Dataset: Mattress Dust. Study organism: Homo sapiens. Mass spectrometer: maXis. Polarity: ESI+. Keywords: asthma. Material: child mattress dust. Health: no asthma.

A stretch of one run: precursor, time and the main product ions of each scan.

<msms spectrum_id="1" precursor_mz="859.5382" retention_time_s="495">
<mz>309.2789 385.2912 398.3633 487.2344 859.5385</mz>
<height>30 21 29 28 1000</height>
</msms>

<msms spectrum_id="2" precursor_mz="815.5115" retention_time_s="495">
<mz>487.2307 488.2346 815.5124</mz>
<height>54 13 1000</height>
</msms>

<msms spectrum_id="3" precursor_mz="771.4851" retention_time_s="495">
<mz>771.4860</mz>
<height>1000</height>
</msms>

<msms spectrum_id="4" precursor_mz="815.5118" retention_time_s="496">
<mz>133.0809 487.2289 531.2590 815.5126</mz>
<height>8 20 8 1000</height>
</msms>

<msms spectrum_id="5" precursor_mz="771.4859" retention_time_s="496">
<mz>685.3876 771.4855</mz>
<height>10 1000</height>
</msms>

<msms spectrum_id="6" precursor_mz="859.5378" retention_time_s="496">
<mz>531.2556 532.2629 859.5380</mz>
<height>72 20 1000</height>
</msms>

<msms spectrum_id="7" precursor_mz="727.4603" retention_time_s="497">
<mz>727.4595</mz>
<height>1000</height>
</msms>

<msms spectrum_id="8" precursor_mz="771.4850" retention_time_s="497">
<mz>133.0854 771.4854</mz>
<height>8 1000</height>
</msms>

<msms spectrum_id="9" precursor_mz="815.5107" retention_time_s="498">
<mz>815.5100</mz>
<height>1000</height>
</msms>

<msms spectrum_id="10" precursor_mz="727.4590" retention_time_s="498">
<mz>641.3453 727.4590</mz>
<height>8 1000</height>
</msms>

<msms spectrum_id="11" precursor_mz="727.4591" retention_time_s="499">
<mz>641.3498 727.4587</mz>
<height>6 1000</height>
</msms>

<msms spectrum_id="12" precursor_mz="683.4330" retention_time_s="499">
<mz>371.1618 683.4329</mz>
<height>6 1000</height>
</msms>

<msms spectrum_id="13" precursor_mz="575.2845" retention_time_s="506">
<mz>133.0868 142.9399 215.1293 283.2640 291.2350 455.3326 495.3229 575.2838</mz>
<height>58 40 66 44 39 91 62 1000</height>
</msms>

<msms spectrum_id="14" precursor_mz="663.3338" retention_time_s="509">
<mz>543.3834 544.3958 663.3358</mz>
<height>37 19 1000</height>
</msms>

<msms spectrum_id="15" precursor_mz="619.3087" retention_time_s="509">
<mz>177.1113 247.2060 499.3613 619.3096</mz>
<height>69 41 88 1000</height>
</msms>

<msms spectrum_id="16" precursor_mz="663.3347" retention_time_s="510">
<mz>543.3848 663.3358</mz>
<height>57 1000</height>
</msms>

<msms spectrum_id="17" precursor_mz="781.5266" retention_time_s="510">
<mz>430.3796 781.5259</mz>
<height>45 1000</height>
</msms>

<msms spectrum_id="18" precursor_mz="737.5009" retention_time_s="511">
<mz>133.0856 737.5001</mz>
<height>14 1000</height>
</msms>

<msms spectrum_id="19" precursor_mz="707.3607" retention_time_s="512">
<mz>587.4097 588.4257 605.4255 707.3615</mz>
<height>44 24 25 1000</height>
</msms>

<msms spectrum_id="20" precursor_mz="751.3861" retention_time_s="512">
<mz>631.4370 649.4535 650.4553 751.3873</mz>
<height>37 29 33 1000</height>
</msms>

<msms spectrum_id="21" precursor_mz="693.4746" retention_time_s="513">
<mz>371.1626 693.4742</mz>
<height>10 1000</height>
</msms>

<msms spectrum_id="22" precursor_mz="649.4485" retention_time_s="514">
<mz>649.3316 649.4493</mz>
<height>7 1000</height>
</msms>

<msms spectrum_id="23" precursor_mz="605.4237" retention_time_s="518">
<mz>605.4219</mz>
<height>1000</height>
</msms>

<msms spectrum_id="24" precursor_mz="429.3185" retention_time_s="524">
<mz>311.2940 312.2994 324.3232 325.3342 429.3187</mz>
<height>133 33 23 20 1000</height>
</msms>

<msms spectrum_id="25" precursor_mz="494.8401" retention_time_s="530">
<mz>144.0747</mz>
<height>1000</height>
</msms>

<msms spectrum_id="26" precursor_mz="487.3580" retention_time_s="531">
<mz>487.3608</mz>
<height>1000</height>
</msms>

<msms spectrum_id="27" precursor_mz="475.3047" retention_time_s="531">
<mz>399.3093 433.1914 472.7950 473.3421 475.3039</mz>
<height>62 75 50 140 1000</height>
</msms>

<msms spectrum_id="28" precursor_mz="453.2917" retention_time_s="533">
<mz>133.0866 177.1094 453.2905</mz>
<height>75 75 1000</height>
</msms>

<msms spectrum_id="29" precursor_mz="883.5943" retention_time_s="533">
<mz>883.5955</mz>
<height>1000</height>
</msms>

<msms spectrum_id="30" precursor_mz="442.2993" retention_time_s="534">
<mz>311.2929 312.2950</mz>
<height>1000 157</height>
</msms>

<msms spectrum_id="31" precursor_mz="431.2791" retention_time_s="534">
<mz>311.2928 429.3141 431.2800</mz>
<height>321 168 1000</height>
</msms>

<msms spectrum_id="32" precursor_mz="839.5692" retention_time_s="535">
<mz>545.2798 839.5703</mz>
<height>24 1000</height>
</msms>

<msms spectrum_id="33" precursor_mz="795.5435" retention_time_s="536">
<mz>133.0882 795.5452</mz>
<height>11 1000</height>
</msms>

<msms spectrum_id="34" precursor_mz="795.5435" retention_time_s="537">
<mz>791.5658 795.5443</mz>
<height>10 1000</height>
</msms>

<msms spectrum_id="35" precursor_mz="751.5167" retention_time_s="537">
<mz>385.1765 751.5170</mz>
<height>9 1000</height>
</msms>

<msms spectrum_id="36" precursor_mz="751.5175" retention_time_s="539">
<mz>385.1670 751.5167</mz>
<height>7 1000</height>
</msms>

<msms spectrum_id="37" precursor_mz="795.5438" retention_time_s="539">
<mz>795.5418</mz>
<height>1000</height>
</msms>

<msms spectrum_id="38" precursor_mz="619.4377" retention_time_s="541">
<mz>619.4381</mz>
<height>1000</height>
</msms>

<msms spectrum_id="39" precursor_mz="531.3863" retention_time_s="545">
<mz>311.2973 531.3868</mz>
<height>18 1000</height>
</msms>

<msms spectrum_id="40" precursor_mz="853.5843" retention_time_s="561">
<mz>853.5842</mz>
<height>1000</height>
</msms>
